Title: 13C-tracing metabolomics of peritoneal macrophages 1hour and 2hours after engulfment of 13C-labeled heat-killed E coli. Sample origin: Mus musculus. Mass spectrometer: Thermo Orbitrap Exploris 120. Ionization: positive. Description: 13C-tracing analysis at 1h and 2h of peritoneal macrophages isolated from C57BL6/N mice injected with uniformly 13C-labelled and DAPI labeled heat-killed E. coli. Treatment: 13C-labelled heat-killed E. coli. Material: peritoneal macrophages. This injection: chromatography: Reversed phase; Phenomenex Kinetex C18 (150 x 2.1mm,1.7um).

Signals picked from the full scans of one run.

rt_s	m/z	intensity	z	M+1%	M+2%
2	91.028	9.3e4	-	-	-
2	97.515	1.1e6	-	-	-
3	202.078	9.2e5	-	-	-
3	112.520	5.1e4	-	-	-
3	118.528	6.0e5	-	-	-
4	184.986	3.6e5	-	-	-
4	111.020	1.3e6	-	-	-
4	143.959	6.6e4	-	-	-
4	101.011	4.8e4	-	-	-
4	97.515	1.0e6	-	-	-
5	115.964	1.6e5	-	-	-
5	143.959	6.8e4	-	-	-
5	202.078	8.6e5	-	-	-
5	156.991	9.8e4	-	-	-
5	119.029	5.9e4	-	-	-
6	158.003	3.2e5	-	-	-
6	195.993	2.8e5	-	-	-
6	181.996	9.5e4	-	-	-
6	143.959	9.3e4	-	-	-
6	88.509	6.3e5	-	-	-
8	88.509	6.0e5	-	-	-
8	112.520	6.1e4	-	-	-
8	119.029	5.6e4	-	-	-
9	186.956	5.4e5	-	-	-
9	90.507	5.0e5	-	-	-
9	143.959	7.9e4	-	-	-
9	91.505	1.8e5	-	-	-
9	97.515	9.7e5	-	-	-
9	87.004	9.6e5	-	-	-
9	68.993	4.0e5	-	-	-
9	81.521	7.2e5	-	-	-
9	98.016	5.1e4	-	-	-
10	88.509	6.1e5	-	-	-
10	68.994	3.3e5	-	-	-
10	143.959	8.3e4	-	-	-
10	112.520	4.7e4	-	-	-
10	97.515	9.8e5	1	3	-
10	90.507	5.5e5	-	-	-
10	112.018	6.7e5	-	-	-
10	195.993	2.8e5	-	-	-
11	184.986	5.1e5	-	-	-
11	181.996	9.5e4	-	-	-
11	115.964	2.2e5	-	-	-
11	161.970	9.2e4	-	-	-
11	112.520	6.5e4	-	-	-
11	100.510	1.0e6	-	-	-
11	91.505	2.2e5	-	-	-
12	101.012	8.6e4	-	-	-
12	90.507	6.2e5	-	-	-
12	68.993	4.0e5	-	-	-
12	158.003	3.1e5	-	-	-
12	98.016	4.4e4	-	-	-
12	186.956	6.5e5	-	-	-
12	88.509	5.8e5	-	-	-
12	195.993	2.6e5	-	-	-
12	98.510	1.3e5	-	-	-
12	143.959	9.7e4	-	-	-
13	97.515	9.9e5	-	-	-
13	184.986	5.4e5	-	-	-
13	143.959	8.6e4	-	-	-
14	112.018	7.6e5	-	-	-
14	186.956	6.8e5	-	-	-
14	119.029	5.8e4	-	-	-
14	101.011	6.1e4	-	-	-
14	118.528	5.3e5	-	-	-
14	70.013	2.4e5	-	-	-
15	176.972	4.6e5	1	4	-
15	98.016	5.0e4	-	-	-
15	112.520	6.7e4	-	-	-
16	87.004	9.8e5	-	-	-
16	100.014	1.9e5	-	-	-
16	202.078	8.8e5	-	-	-
16	186.956	7.0e5	-	-	-
16	115.964	1.8e5	-	-	-
16	156.991	1.4e5	-	-	-
16	97.515	9.5e5	1	3	-
16	158.003	3.1e5	-	-	-
16	112.520	7.1e4	-	-	-
16	98.016	5.9e4	-	-	-
17	68.994	3.4e5	-	-	-
17	70.013	3.1e5	-	-	-
17	100.510	1.1e6	-	-	-
17	186.956	7.6e5	-	-	-
17	149.956	7.3e4	-	-	-
17	161.970	1.0e5	-	-	-
17	143.959	9.4e4	-	-	-
17	101.012	5.8e4	-	-	-
17	176.972	4.7e5	-	-	-
17	68.993	3.8e5	-	-	-
17	303.884	8.0e4	-	-	-
18	115.964	2.1e5	-	-	-
19	118.528	5.1e5	-	-	-
19	202.078	8.6e5	-	-	-
19	81.521	7.8e5	-	-	-
19	183.988	1.9e5	-	-	-
19	241.884	8.1e4	-	-	-
19	90.507	5.5e5	-	-	-
19	176.972	5.0e5	-	-	-
20	186.956	7.7e5	-	-	-
20	195.993	2.7e5	-	-	-
20	109.515	5.9e4	-	-	-
20	176.972	4.9e5	-	-	-
20	112.520	8.0e4	-	-	-
21	97.515	9.2e5	1	2	-
21	101.012	6.2e4	-	-	-
21	156.991	1.3e5	-	-	-
21	143.959	9.1e4	-	-	-
21	98.016	5.9e4	-	-	-
21	186.956	7.8e5	-	-	-
21	82.537	5.5e5	-	-	-
22	73.532	1.3e5	-	-	-
22	259.894	7.4e4	-	-	-
22	87.004	8.6e5	-	-	-
22	90.507	5.2e5	-	-	-
22	118.528	5.2e5	-	-	-
22	161.970	8.4e4	-	-	-
22	184.986	4.9e5	-	-	-
22	181.996	9.5e4	2	32	-
23	115.964	2.0e5	-	-	-
23	119.029	6.5e4	-	-	-
23	100.510	9.9e5	-	-	-
23	186.956	7.9e5	-	-	-
23	81.521	7.7e5	-	-	-
23	101.012	8.1e4	-	-	-
23	143.959	9.1e4	-	-	-
24	159.962	6.0e4	-	-	-
24	158.003	3.2e5	-	-	-
24	161.970	9.0e4	-	-	-
24	99.014	9.5e5	-	-	-
24	112.520	7.3e4	-	-	-
24	98.016	5.6e4	-	-	-
25	282.910	1.3e5	-	-	-
25	97.515	9.9e5	-	-	-
25	87.004	9.2e5	-	-	-
26	186.956	8.1e5	-	-	-
26	227.983	4.5e4	-	-	-
27	115.964	1.7e5	-	-	-
27	143.959	8.3e4	-	-	-
27	119.029	5.1e4	-	-	-
27	112.520	4.7e4	-	-	-
27	74.096	6.2e4	-	-	-
28	181.996	8.7e4	2	28	-
28	161.970	8.6e4	-	-	-
28	91.028	1.1e5	-	-	-
28	119.029	5.2e4	-	-	-
29	87.004	8.7e5	-	-	-
29	186.956	8.0e5	1	5	-
29	115.964	1.6e5	-	-	-
29	112.520	5.4e4	-	-	-
29	118.528	4.9e5	-	-	-
29	119.029	5.4e4	-	-	-
29	171.993	3.6e5	-	-	-
30	105.520	6.5e4	-	-	-
30	97.515	9.1e5	-	-	-
30	87.004	8.9e5	-	-	-
30	186.956	8.3e5	-	-	-
30	195.993	2.5e5	-	-	-
30	184.961	5.7e4	-	-	-
30	202.078	8.5e5	-	-	-
30	176.972	5.4e5	-	-	-
30	90.507	5.2e5	-	-	-
30	204.967	1.2e5	-	-	-
30	114.972	5.2e4	-	-	-
31	118.528	5.0e5	-	-	-
31	97.515	1.0e6	1	2	-
31	158.003	3.0e5	-	-	-
31	195.993	2.4e5	1	6	-
31	143.959	8.4e4	-	-	-
31	236.939	6.6e4	-	-	-
31	101.012	6.5e4	-	-	-
32	119.030	5.0e4	-	-	-
32	100.014	1.4e5	-	-	-
32	161.970	7.1e4	-	-	-
32	70.013	6.4e5	-	-	-
32	181.996	9.1e4	-	-	-
32	94.545	1.7e5	-	-	-
32	207.111	4.8e4	-	-	-
32	173.626	4.7e4	-	-	-
33	255.939	1.2e5	-	-	-
33	248.901	6.1e4	-	-	-
33	238.153	4.7e4	-	-	-
33	138.108	4.7e4	-	-	-
33	152.111	4.5e4	-	-	-
33	74.531	3.9e5	-	-	-
33	94.547	2.7e5	-	-	-
33	271.916	2.3e5	-	-	-
33	104.542	1.2e5	-	-	-
33	212.012	8.0e4	-	-	-
33	260.924	6.9e4	-	-	-
33	142.978	6.0e4	-	-	-
33	103.053	5.1e4	-	-	-
33	93.034	5.1e4	-	-	-
33	273.950	5.0e4	-	-	-
33	110.542	6.1e5	-	-	-
33	95.044	5.6e5	-	-	-
33	82.022	4.0e5	-	-	-
33	74.032	3.7e5	-	-	-
33	102.553	3.7e5	-	-	-
33	102.536	3.6e5	-	-	-
33	91.543	3.1e5	-	-	-
33	239.967	2.9e5	-	-	-
33	235.000	1.6e5	-	-	-
33	103.561	1.6e5	-	-	-
33	323.091	1.5e5	-	-	-
33	71.529	1.2e5	-	-	-
33	313.063	1.1e5	-	-	-
33	242.000	1.0e5	-	-	-
33	91.524	9.6e4	-	-	-
33	393.079	8.7e4	-	-	-
33	129.979	8.1e4	-	-	-
33	104.031	7.5e4	-	-	-
33	265.016	6.4e4	-	-	-
33	250.960	6.0e4	-	-	-
33	102.533	5.4e4	-	-	-
33	195.968	5.2e4	-	-	-
33	72.009	4.9e4	-	-	-
33	216.951	4.8e4	-	-	-
33	257.671	4.7e4	-	-	-
33	71.029	1.2e6	-	-	-
33	143.997	1.1e6	1	3	-
33	128.019	7.8e5	1	14	15
33	88.023	7.0e5	-	-	-
33	123.040	5.6e5	1	14	14
33	94.546	4.7e5	-	-	-
33	110.009	4.7e5	1	12	16
33	111.550	4.5e5	-	-	-
33	92.523	4.4e5	-	-	-
33	111.039	3.5e5	-	-	-
33	152.036	2.6e5	-	-	-
33	97.992	2.2e5	-	-	-
33	84.960	2.1e5	-	-	-
33	255.944	1.9e5	-	-	-
33	99.034	1.9e5	-	-	-
33	169.046	1.8e5	-	-	-
33	257.977	1.5e5	-	-	-
33	70.514	1.5e5	-	-	-
33	100.033	1.3e5	-	-	-
33	100.025	1.3e5	-	-	-
33	141.051	1.2e5	-	-	-
33	185.023	1.0e5	-	-	-
33	100.042	9.7e4	-	-	-
33	66.068	9.5e4	-	-	-
33	90.028	9.3e4	-	-	-
33	139.018	9.1e4	-	-	-
33	72.028	8.8e4	-	-	-
33	214.918	8.3e4	-	-	-
33	82.014	7.5e4	-	-	-
33	244.947	7.4e4	-	-	-
33	111.043	6.6e4	-	-	-
33	243.922	6.5e4	-	-	-
33	81.014	6.4e4	-	-	-
33	156.593	5.9e4	-	-	-
33	92.043	5.8e4	-	-	-
33	97.534	5.8e4	-	-	-
33	266.938	5.7e4	-	-	-
33	95.546	5.6e4	-	-	-
33	218.984	5.5e4	-	-	-
33	136.008	5.1e4	-	-	-
33	211.984	5.0e4	-	-	-
33	96.553	4.9e4	-	-	-
33	122.547	4.7e4	-	-	-
33	71.531	4.6e4	-	-	-
34	95.061	1.0e6	1	3	-
34	74.032	3.0e5	-	-	-
34	310.170	2.0e5	3	45	-
34	109.579	1.4e5	-	-	-
34	79.519	1.2e5	-	-	-
34	232.928	1.1e5	-	-	-
34	196.039	1.1e5	-	-	-
34	146.030	8.5e4	-	-	-
34	180.062	8.0e4	-	-	-
34	234.145	6.9e4	-	-	-
34	119.547	6.6e4	-	-	-
34	162.007	6.5e4	-	-	-
34	253.011	6.0e4	-	-	-
34	114.103	5.6e4	-	-	-
34	225.912	5.6e4	-	-	-
34	103.552	5.3e4	-	-	-
34	101.528	4.4e4	-	-	-
34	147.113	5.0e5	-	-	-
34	113.084	2.8e5	-	-	-
34	326.089	2.8e5	-	-	-
34	214.012	2.2e5	-	-	-
34	329.085	1.8e5	-	-	-
34	279.086	1.6e5	-	-	-
34	218.150	1.6e5	-	-	-
34	130.086	1.1e5	-	-	-
34	216.008	7.6e4	-	-	-
34	117.576	7.4e4	-	-	-
34	220.202	6.7e4	-	-	-
34	248.161	6.4e4	-	-	-
34	184.028	6.3e4	-	-	-
34	218.223	5.9e4	-	-	-
34	146.165	8.6e4	-	-	-
34	156.077	8.5e4	-	-	-
34	285.088	6.2e4	-	-	-
34	124.584	4.6e4	-	-	-
34	220.935	9.8e5	-	-	-
34	131.129	8.2e5	1	6	-
34	356.909	7.6e5	-	-	-
34	424.897	7.0e5	-	-	-
34	272.944	6.1e5	-	-	-
34	492.884	5.8e5	-	-	-
34	560.872	4.5e5	-	-	-
34	408.919	4.0e5	-	-	-
34	152.947	3.8e5	-	-	-
34	340.932	3.8e5	-	-	-
34	696.847	3.6e5	-	-	-
34	204.957	3.1e5	-	-	-
34	544.894	2.6e5	-	-	-
34	476.907	2.6e5	-	-	-
34	304.894	1.2e5	-	-	-
34	275.891	9.5e4	-	-	-
34	440.870	8.6e4	-	-	-
34	274.942	6.4e4	-	-	-
34	193.974	5.9e4	-	-	-
35	628.859	3.6e5	-	-	-
35	767.842	3.0e5	-	-	-
35	665.862	2.8e5	-	-	-
35	801.836	2.7e5	-	-	-
35	733.849	2.6e5	-	-	-
35	631.868	2.5e5	-	-	-
35	764.834	2.5e5	-	-	-
35	612.882	2.1e5	-	-	-
35	832.822	1.9e5	-	-	-
35	835.830	1.8e5	-	-	-
35	903.817	1.7e5	-	-	-
35	680.869	1.4e5	-	-	-
35	900.809	1.3e5	-	-	-
35	597.874	1.3e5	-	-	-
35	748.857	1.3e5	-	-	-
35	725.860	1.2e5	-	-	-
35	191.077	1.2e5	-	-	-
35	816.845	1.1e5	-	-	-
35	793.848	9.3e4	-	-	-
35	301.075	8.6e4	-	-	-
35	968.797	7.6e4	-	-	-
35	576.845	5.0e4	-	-	-
35	699.855	3.2e5	-	-	-
35	869.823	2.0e5	-	-	-
35	895.829	1.0e5	-	-	-
35	775.829	9.1e4	-	-	-
35	185.115	8.3e4	-	-	-
35	327.052	7.1e4	-	-	-
35	136.146	6.9e4	-	-	-
35	914.813	1.2e6	1	21	-
35	635.378	1.2e6	-	-	-
35	805.347	1.2e6	2	54	-
35	839.340	1.2e6	2	118	-
35	854.813	1.1e6	1	17	-
35	873.334	1.1e6	-	-	-
35	948.807	1.0e6	1	21	-
35	70.542	9.9e5	-	-	-
35	907.328	8.6e5	2	122	-
35	922.800	7.0e5	-	-	-
35	779.340	6.8e5	-	-	-
35	711.352	6.6e5	2	51	-
35	608.869	6.3e5	-	-	-
35	941.322	5.8e5	2	60	-
35	601.384	5.7e5	-	-	-
35	745.346	5.6e5	-	-	-
35	93.205	4.9e5	-	-	-
35	813.333	4.8e5	-	-	-
35	847.327	4.8e5	-	-	-
35	677.359	4.8e5	-	-	-
35	881.321	4.3e5	-	-	-
35	74.319	3.8e5	-	-	-
35	684.844	3.7e5	-	-	-
35	100.759	3.0e5	-	-	-
35	574.876	2.3e5	-	-	-
35	89.428	2.2e5	-	-	-
35	188.176	2.2e5	-	-	-
35	380.898	2.1e5	-	-	-
35	240.967	1.8e5	-	-	-
35	189.160	1.7e5	-	-	-
35	365.194	1.6e5	-	-	-
35	759.854	1.4e5	-	-	-
35	305.245	1.0e5	-	-	-
35	179.068	7.7e4	-	-	-
36	175.119	1.0e6	-	-	-
36	174.938	1.0e6	-	-	-
36	752.831	6.5e5	-	-	-
36	106.951	6.3e5	-	-	-
36	820.819	4.1e5	-	-	-
36	462.862	1.7e5	-	-	-
36	140.068	1.2e5	-	-	-
36	197.101	1.2e5	-	-	-
36	193.131	1.1e5	-	-	-
36	202.078	1.1e6	-	-	-
36	436.880	1.1e6	-	-	-
36	254.899	6.4e5	-	-	-
36	425.215	5.6e5	-	-	-
36	218.186	1.6e5	-	-	-
36	148.935	5.4e5	-	-	-
36	244.871	5.4e5	-	-	-
36	261.088	3.6e5	-	-	-
36	239.106	3.4e5	-	-	-
36	206.055	3.0e5	-	-	-
36	207.972	2.8e5	-	-	-
36	150.932	2.6e5	-	-	-
